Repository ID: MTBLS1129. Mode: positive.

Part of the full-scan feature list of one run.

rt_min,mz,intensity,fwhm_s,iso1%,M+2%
3.06,588.405,6.2e3,2,-,-
3.06,273.955,4.6e3,6,-,-
3.07,529.309,5.7e3,3,37,-
3.08,558.276,1.5e4,2,86,-
3.08,817.932,1.1e4,2,92,-
3.08,836.910,5.9e3,2,77,-
3.08,505.767,4.8e3,2,61,-
3.08,576.255,1.6e4,2,90,-
3.08,863.872,5.3e3,2,79,-
3.08,882.909,4.9e3,2,75,-
3.08,828.924,4.6e3,2,98,-
3.08,588.900,4.5e3,2,87,-
3.09,618.942,8.2e3,2,81,-
3.09,619.616,4.8e3,2,-,-
3.09,652.410,5.3e3,2,-,-
3.10,177.951,5.7e3,2,-,-
3.10,798.381,7.3e3,2,113,-
3.10,530.278,5.9e3,2,-,-
3.11,520.791,1.9e4,2,-,-
3.11,399.202,1.5e4,3,-,-
3.11,520.539,1.4e4,2,75,-
3.11,693.711,1.2e4,2,112,-
3.11,643.293,6.8e3,2,53,-
3.11,643.543,4.9e3,2,-,-
3.11,530.025,4.7e3,2,59,-
3.11,243.206,1.4e4,3,-,-
3.11,533.290,1.4e4,2,-,-
3.11,533.091,1.0e4,2,-,-
3.11,533.487,8.6e3,3,-,-
3.11,666.360,7.4e3,3,52,-
3.11,666.108,6.1e3,2,120,-
3.11,548.049,4.9e3,2,-,-
3.12,680.355,7.6e3,2,-,-
3.12,827.897,6.7e3,2,97,-
3.12,471.760,2.0e4,3,-,-
3.12,326.827,1.9e4,2,58,-
3.12,672.047,1.6e4,2,51,-
3.12,671.801,1.2e4,2,102,-
3.12,490.231,7.5e3,2,34,-
3.12,481.746,4.9e3,2,-,-
3.13,489.736,1.2e4,2,-,-
3.13,498.013,1.0e4,2,61,-
3.13,940.504,6.9e3,2,-,-
3.13,551.789,1.1e4,2,-,-
3.13,498.268,9.8e3,3,38,-
3.13,551.540,8.2e3,2,87,-
3.13,361.710,5.3e3,1,49,-
3.14,713.684,2.5e4,2,112,-
3.14,871.542,1.8e4,3,-,-
3.14,273.166,1.4e4,4,-,-
3.14,499.249,9.2e3,3,57,-
3.14,545.254,7.1e3,2,-,-
3.15,871.402,1.9e4,3,-,-
3.15,871.554,1.8e4,3,-,-
3.15,871.687,1.5e4,3,-,-
3.15,871.261,1.4e4,3,-,-
3.15,871.833,1.1e4,3,-,-
3.15,871.977,7.8e3,3,-,-
3.15,871.112,7.7e3,3,49,-
3.15,464.270,7.5e3,2,-,-
3.15,464.017,6.7e3,2,72,-
3.15,545.003,5.8e3,2,79,-
3.15,229.142,1.5e4,4,-,-
3.15,217.107,7.4e3,3,-,-
3.15,177.952,6.2e3,2,-,-
3.16,239.088,2.6e4,3,9,-
3.16,394.194,8.3e3,2,20,-
3.16,177.954,6.1e3,15,-,-
3.17,416.732,1.2e4,2,46,-
3.17,358.713,5.2e3,2,41,-
3.17,430.970,6.0e3,2,-,-
3.17,615.333,4.8e3,3,-,-
3.18,430.721,6.7e3,3,48,-
3.19,484.490,1.3e4,2,-,-
3.19,484.247,1.2e4,2,-,-
3.19,573.953,8.0e3,2,-,-
3.19,645.319,7.8e3,2,94,-
3.20,574.313,2.6e4,2,-,-
3.20,229.139,1.3e4,3,-,-
3.20,574.808,6.6e3,2,-,-
3.20,583.799,5.5e3,2,-,-
3.20,574.060,1.6e4,2,91,-
3.20,765.077,9.3e3,2,144,-
3.20,583.549,4.8e3,3,-,-
3.21,574.814,5.8e3,3,-,-
3.21,922.741,5.3e3,2,147,-
3.21,682.858,1.1e4,2,-,-
3.21,838.766,7.5e3,2,-,-
3.21,503.466,7.1e3,2,-,-
3.21,682.601,6.9e3,2,123,-
3.21,546.487,6.2e3,2,-,-
3.21,730.175,6.0e3,3,-,-
3.21,546.687,5.0e3,2,-,-
3.21,654.341,4.7e3,2,125,-
3.22,629.330,2.1e4,2,-,-
3.22,629.578,1.6e4,2,-,-
3.22,629.084,1.5e4,1,-,-
3.22,654.596,8.1e3,2,41,-
3.22,608.482,8.0e3,2,80,-
3.22,629.835,7.6e3,2,-,-
3.22,683.349,5.6e3,2,-,-
3.22,713.354,5.3e3,2,120,-
3.22,839.103,5.0e3,3,-,-
3.22,730.376,4.8e3,3,-,-
3.22,704.119,2.8e4,2,46,-
3.22,703.868,2.0e4,2,112,-
3.22,558.898,1.3e4,3,-,-
3.22,601.519,9.8e3,2,-,-
3.22,503.667,8.3e3,3,-,-
3.22,601.717,8.2e3,2,-,-
3.22,571.089,6.5e3,2,-,-
3.22,713.605,6.2e3,2,-,-
3.22,601.319,6.0e3,2,55,-
3.22,729.973,5.9e3,3,-,-
3.22,938.151,5.5e3,2,130,-
3.22,601.919,5.4e3,2,-,-
3.22,831.676,5.2e3,3,-,-
3.22,751.643,5.1e3,2,56,-
3.22,236.999,5.1e3,3,-,-
3.22,570.886,4.5e3,2,-,-
3.23,558.698,1.6e4,2,-,-
3.23,698.123,8.8e3,3,57,-
3.23,698.366,8.0e3,3,-,-
3.23,559.101,8.0e3,2,-,-
3.23,697.869,6.5e3,2,125,-
3.23,673.341,5.3e3,2,-,-
3.23,796.915,5.1e3,2,-,-
3.23,710.364,4.7e3,2,101,-
3.23,687.354,4.6e3,3,45,-
3.23,640.933,2.4e4,2,-,-
3.23,633.938,2.2e4,2,-,-
3.23,641.335,1.7e4,1,-,-
3.23,640.727,1.5e4,2,-,-
3.23,831.932,1.4e4,2,62,-
3.23,665.749,1.3e4,2,-,-
3.23,832.183,1.1e4,2,-,-
3.23,665.950,1.1e4,2,-,-
3.23,800.655,1.0e4,3,148,-
3.23,558.498,9.6e3,3,-,-
3.23,534.281,8.9e3,3,57,-
3.23,666.151,8.6e3,2,-,-
3.23,576.070,8.3e3,3,28,-
3.23,626.837,7.2e3,2,73,-
3.23,534.108,5.1e3,2,152,-
3.23,673.539,4.7e3,2,-,-
3.24,641.130,2.2e4,2,-,-
3.24,800.906,1.7e4,2,-,-
3.24,576.318,7.2e3,3,-,-
3.24,466.265,6.9e3,2,46,-
3.24,797.165,6.6e3,2,-,-
3.24,665.557,6.2e3,3,-,-
3.24,659.341,5.9e3,3,51,-
3.24,648.516,5.4e3,2,-,-
3.24,637.937,5.2e3,2,-,-
3.24,733.633,4.9e3,2,-,-
3.24,810.391,4.7e3,2,-,-
3.24,626.584,4.6e3,2,-,-
3.24,640.928,1.9e4,3,-,-
3.24,255.942,1.2e4,5,-,-
3.24,641.527,6.6e3,2,-,-
3.24,726.732,6.6e3,2,119,-
3.24,506.171,4.5e3,2,-,-
3.25,557.005,1.2e4,2,92,-
3.25,545.303,1.1e4,2,82,-
3.25,631.928,9.3e3,3,-,-
3.25,632.127,8.0e3,2,-,-
3.25,526.779,7.2e3,2,53,-
3.25,526.948,5.9e3,2,-,-
3.25,957.440,4.6e3,2,-,-
3.25,545.555,1.1e4,2,35,-
3.25,232.169,5.9e3,2,-,-
3.25,957.138,4.9e3,3,-,-
3.25,957.287,4.7e3,3,-,-
3.26,259.203,2.1e4,3,-,-
3.26,622.342,9.0e3,2,67,-
3.28,553.781,9.0e3,3,35,-
3.28,236.999,5.3e3,17,-,-
3.28,553.529,6.7e3,2,86,-
3.28,256.168,5.6e3,2,-,-
3.28,149.044,4.6e3,2,-,-
3.30,203.064,1.0e4,4,-,-
3.30,741.878,6.6e3,3,71,-
3.30,755.871,5.9e3,2,55,-
3.30,299.109,3.0e4,2,12,-
3.30,742.124,6.8e3,2,-,-
3.30,593.705,5.9e3,2,-,-
3.30,593.906,5.3e3,2,-,-
3.31,732.134,2.7e4,2,39,-
3.31,679.358,2.0e4,2,-,-
3.31,406.654,5.4e3,2,40,-
3.31,975.839,5.3e3,3,184,-
3.31,679.110,2.9e4,2,-,-
3.31,678.864,2.0e4,2,-,-
3.31,543.690,1.1e4,2,-,-
3.31,679.612,1.1e4,2,-,-
3.31,526.780,8.5e3,2,58,-
3.31,526.946,7.1e3,3,-,-
3.31,632.330,6.1e3,3,-,-
3.31,688.598,5.7e3,2,-,-
3.31,526.618,5.6e3,3,89,-
3.31,904.804,5.3e3,3,146,-
3.31,789.663,4.9e3,2,56,-
3.32,308.175,2.1e4,2,19,-
3.32,543.495,1.3e4,2,-,-
3.32,631.932,1.2e4,2,-,-
3.32,543.290,1.0e4,2,-,-
3.32,632.128,9.6e3,2,-,-
3.32,631.735,8.3e3,2,-,-
3.32,691.772,5.4e3,2,-,-
3.32,830.426,7.1e3,4,-,-
3.32,648.953,6.1e3,2,-,-
3.32,576.475,5.6e3,3,-,-
3.32,691.569,5.3e3,2,-,-
3.32,285.131,4.6e3,2,-,-
3.32,849.766,4.5e3,2,-,-
3.33,769.250,3.6e4,3,-,-
3.33,846.065,2.2e4,3,-,-
3.33,846.168,1.8e4,4,-,-
3.33,185.114,1.7e4,3,-,-
3.33,650.981,1.5e4,2,-,-
3.33,651.134,9.9e3,2,-,-
3.33,769.614,9.5e3,2,-,-
3.33,648.752,7.8e3,2,-,-
3.33,540.794,7.6e3,2,-,-
3.33,779.703,6.3e3,2,-,-
3.33,651.289,5.6e3,2,-,-
3.33,540.962,5.3e3,3,-,-
3.33,664.683,4.6e3,4,-,-
3.33,298.045,4.5e3,3,-,-
3.33,939.847,1.2e4,4,-,-
3.33,846.371,1.0e4,4,-,-
3.33,940.181,8.2e3,3,-,-
3.33,940.296,5.7e3,6,-,-
3.33,906.010,5.5e3,4,-,-
3.34,705.226,2.8e4,4,-,-
3.34,845.966,2.2e4,3,-,-
3.34,705.397,1.9e4,4,-,-
3.34,939.958,1.1e4,5,-,-
3.34,939.739,1.0e4,4,99,-
3.34,940.192,8.0e3,2,-,-
3.34,705.560,6.5e3,4,-,-
3.34,766.938,5.5e3,4,-,-
3.34,177.950,5.4e3,4,-,-
3.34,830.676,7.1e3,4,-,-
3.35,240.150,2.0e4,2,-,-
3.35,272.936,7.9e3,3,-,-
3.36,536.280,6.3e3,2,73,-
3.36,243.088,6.0e3,3,-,-
3.36,947.735,2.0e4,2,153,-
3.36,720.797,1.5e4,3,55,-
3.36,711.562,6.7e3,2,-,-
3.36,711.311,6.2e3,2,-,-
3.36,730.286,4.8e3,2,77,-
3.36,712.077,4.8e3,3,-,-
3.37,720.542,9.7e3,3,138,-
3.37,594.549,5.8e3,3,43,-
3.37,594.294,5.3e3,3,-,-
3.37,481.189,5.0e3,2,78,-
3.37,711.058,4.7e3,2,-,-
3.37,942.388,1.8e4,2,85,-
3.37,641.247,9.7e3,2,94,-
3.37,553.625,4.9e3,2,87,-
3.38,998.688,6.0e3,3,-,-
3.38,199.188,4.8e3,30,-,-
3.38,673.766,4.8e3,2,-,-
3.38,566.565,7.4e3,2,44,-
3.38,624.135,7.3e3,3,-,-
3.38,566.318,6.2e3,2,-,-
3.38,624.536,4.6e3,3,-,-
3.39,566.815,7.1e3,3,-,-
3.39,719.620,4.8e3,2,-,-
3.39,666.097,7.2e3,3,53,-
3.39,231.907,6.4e3,3,-,-
3.39,665.854,4.8e3,2,-,-
3.39,581.514,4.5e3,2,-,-
3.40,581.315,7.0e3,2,-,-
3.40,666.349,6.4e3,3,-,-
3.40,723.084,5.4e3,2,77,-
3.40,722.763,5.0e3,3,-,-
3.41,427.677,8.0e3,2,44,-
3.42,473.273,9.6e3,2,51,-
3.43,203.062,1.4e4,3,14,-
3.43,620.115,5.7e3,3,-,-
3.43,620.323,5.5e3,2,-,-
3.44,255.942,1.2e4,5,-,-
3.44,637.869,7.5e3,2,72,-
3.46,724.975,6.7e3,2,-,-
3.46,725.174,6.5e3,2,-,-
3.46,725.372,4.9e3,2,-,-
3.46,604.316,4.8e3,1,56,-
3.47,255.945,1.2e4,2,-,-
3.47,746.439,1.0e4,2,124,-
3.48,304.247,8.9e3,2,-,-
3.48,324.169,6.8e3,1,-,-
3.49,654.855,9.0e3,2,77,-
3.49,566.485,4.8e3,2,-,-
3.49,621.765,4.7e3,2,-,-
3.49,566.290,5.7e3,2,-,-
3.49,621.901,4.7e3,3,-,-
3.50,177.954,5.9e3,40,-,-
3.50,739.394,1.1e4,2,56,-
3.50,331.206,8.6e3,4,-,-
3.50,739.142,5.8e3,2,135,-
3.50,591.722,5.7e3,2,-,-
3.50,591.922,4.7e3,3,-,-
3.51,98.984,4.8e3,2,-,-
3.52,198.941,1.9e4,1,-,-
3.52,316.054,1.6e4,1,-,-
3.52,318.877,1.2e4,2,-,-
3.52,188.917,1.0e4,1,-,-
3.52,280.095,7.5e3,2,-,-
3.52,231.907,7.3e3,19,-,-
3.52,273.955,6.3e3,9,-,-
3.52,449.216,4.8e3,3,-,-
3.54,193.131,1.0e4,3,-,-
3.54,544.029,6.0e3,2,39,-
3.55,543.773,5.3e3,2,75,-
3.55,724.691,4.5e3,2,117,-
3.56,966.429,8.8e3,2,153,-
3.56,734.811,6.7e3,2,58,-
3.56,725.320,5.6e3,2,59,-
3.56,730.255,4.8e3,2,-,-
3.56,808.918,4.9e3,2,-,-
3.56,734.559,4.8e3,2,100,-
3.56,809.172,4.7e3,2,-,-
3.59,715.060,3.2e4,2,125,-
3.59,546.285,8.4e3,2,-,-
3.59,546.036,6.2e3,2,84,-
3.59,727.709,5.2e3,2,113,-
3.60,970.419,1.0e4,2,101,-
3.60,659.935,5.9e3,2,96,-
3.61,432.201,2.4e4,2,22,-
3.61,695.882,5.4e3,2,83,-
3.61,236.168,5.3e3,7,-,-
3.62,149.060,1.5e4,2,-,-
3.62,199.130,6.5e3,1,-,-
3.62,295.049,4.9e3,3,-,-
3.63,646.324,2.0e4,2,109,-
3.63,861.433,8.1e3,3,135,-
3.63,656.062,4.9e3,3,-,-
3.63,646.577,3.0e4,3,39,-
3.63,312.152,5.0e3,3,-,-
3.64,786.418,6.4e3,3,119,-
3.66,236.999,5.6e3,12,-,-
3.67,255.945,1.5e4,16,-,-
3.67,257.975,4.5e3,19,-,-
3.68,711.398,2.4e4,2,78,-
3.68,737.402,1.1e4,3,-,-
3.68,884.880,7.9e3,2,-,-
3.68,737.736,7.2e3,3,-,-
3.68,184.002,1.3e4,213,-,-
3.68,884.676,1.1e4,2,-,-
3.68,884.480,9.6e3,2,-,-
3.68,737.236,8.2e3,3,110,-
3.70,272.933,8.4e3,62,-,-
3.71,255.942,1.2e4,3,-,-
3.71,126.991,5.3e3,25,-,-
3.71,565.316,6.0e3,2,-,-
3.71,218.151,5.6e3,24,-,-
3.72,721.400,5.4e3,2,-,-
3.74,412.695,5.8e3,3,45,-
3.74,337.226,5.1e3,2,-,-
3.75,582.800,1.1e4,2,86,-
3.75,583.556,5.4e3,2,-,-
3.76,583.052,1.6e4,2,-,-
3.76,765.419,9.1e3,3,-,-
3.76,776.727,8.2e3,2,120,-
3.76,771.404,5.8e3,2,125,-
3.76,231.910,6.3e3,2,-,-
3.77,756.748,5.2e3,3,-,-
3.77,908.093,4.9e3,2,-,-
3.77,767.900,4.8e3,2,-,-
3.77,907.890,4.8e3,3,-,-
3.77,921.677,9.7e3,3,-,-
3.77,922.074,6.0e3,2,-,-
3.77,765.577,5.6e3,2,76,-
3.78,913.890,3.9e4,3,22,-
3.78,762.250,3.5e4,2,-,-
3.78,914.495,3.2e4,3,-,-
3.78,761.584,2.1e4,3,53,-
3.78,914.691,1.9e4,2,-,-
3.78,913.690,1.5e4,3,-,-
3.78,768.233,1.4e4,3,-,-
3.78,768.072,1.0e4,3,126,-
3.78,921.885,9.5e3,3,-,-
3.78,166.075,7.4e3,3,-,-
3.78,921.482,7.4e3,3,39,-
3.78,765.740,6.2e3,3,-,-
3.78,788.918,5.8e3,2,-,-
3.78,237.002,5.0e3,2,-,-
3.78,658.777,5.0e3,2,-,-
3.78,165.070,2.9e4,2,-,-
3.78,152.061,2.1e4,2,12,-
3.78,768.569,8.6e3,3,-,-
3.78,658.631,5.3e3,2,-,-
3.79,385.147,1.9e4,2,19,-
3.79,785.675,8.9e3,2,-,-
3.79,628.545,6.9e3,2,-,-
3.79,785.176,5.2e3,2,42,-
3.79,628.745,5.2e3,2,-,-
